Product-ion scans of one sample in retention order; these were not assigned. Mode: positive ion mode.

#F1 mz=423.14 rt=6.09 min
- strong (> 30 %): 146.98, 155.10, 213.29, 255.86, 257.91, 266.24, 296.89, 303.90, 308.90, 329.24, 335.20, 343.02, 363.25, 423.14

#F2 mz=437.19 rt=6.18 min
- strong (> 30 %): 437.20
- medium (10–30 %): 110.97, 139.01, 229.43, 252.94, 302.86, 309.39, 319.19, 320.83, 356.88, 360.86, 367.17, 377.24, 437.27

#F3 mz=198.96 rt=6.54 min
- strong (> 30 %): 138.95, 156.96, 157.96, 161.96, 174.98
- medium (10–30 %): 89.77, 132.42, 140.96, 150.95, 156.99, 162.90, 176.08, 176.96, 176.98

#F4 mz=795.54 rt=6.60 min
- strong (> 30 %): 795.55
- medium (10–30 %): 165.05, 204.06, 353.25, 450.75, 470.09, 516.28, 522.77, 545.35, 560.75, 582.72, 586.74, 657.74, 795.92

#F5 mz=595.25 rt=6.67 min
- strong (> 30 %): 149.02, 595.25
- medium (10–30 %): 235.13, 271.17, 296.17, 300.91, 301.15, 329.14, 361.15, 363.13, 383.22, 518.19, 536.32, 536.72

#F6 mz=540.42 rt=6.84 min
- strong (> 30 %): 121.11, 177.13, 250.02, 283.27, 284.27, 340.32, 341.32, 342.33
- medium (10–30 %): 108.88, 276.98, 285.26, 290.82, 336.96, 337.84

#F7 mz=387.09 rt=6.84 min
- strong (> 30 %): 276.05, 296.09, 298.07, 324.08, 325.10, 369.08, 387.10
- medium (10–30 %): 201.95, 221.86, 263.05, 263.96, 278.07, 313.09, 326.09

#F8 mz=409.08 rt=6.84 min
- strong (> 30 %): 409.08
- medium (10–30 %): 71.96, 123.04, 216.47, 224.91, 235.12, 249.17, 259.10, 265.09, 324.09, 343.14, 344.14, 369.09, 397.83

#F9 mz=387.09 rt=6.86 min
- strong (> 30 %): 276.05, 324.08, 325.10, 341.09, 370.09
- medium (10–30 %): 286.93, 298.07, 301.06, 313.09, 326.08, 326.09, 369.08, 369.14, 387.09

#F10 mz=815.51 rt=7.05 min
- strong (> 30 %): 815.51
- medium (10–30 %): 250.13, 378.96, 389.23, 397.20, 421.22, 489.41, 504.44, 531.29, 554.21, 591.83, 642.75, 728.68, 813.57

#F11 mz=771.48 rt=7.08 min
- strong (> 30 %): 771.49
- medium (10–30 %): 158.96, 177.11, 226.95, 230.12, 243.14, 362.92, 456.83, 521.79, 523.35, 685.37, 713.63, 742.54, 771.59

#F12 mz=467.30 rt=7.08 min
- strong (> 30 %): 333.19, 368.36, 467.31
- medium (10–30 %): 71.11, 102.09, 119.05, 135.12, 311.29, 337.99, 345.33, 353.27, 371.85, 400.90, 465.27

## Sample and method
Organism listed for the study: Actinomyces
Instrument: maXis
Data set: ICBG Stuffs Upload
Repository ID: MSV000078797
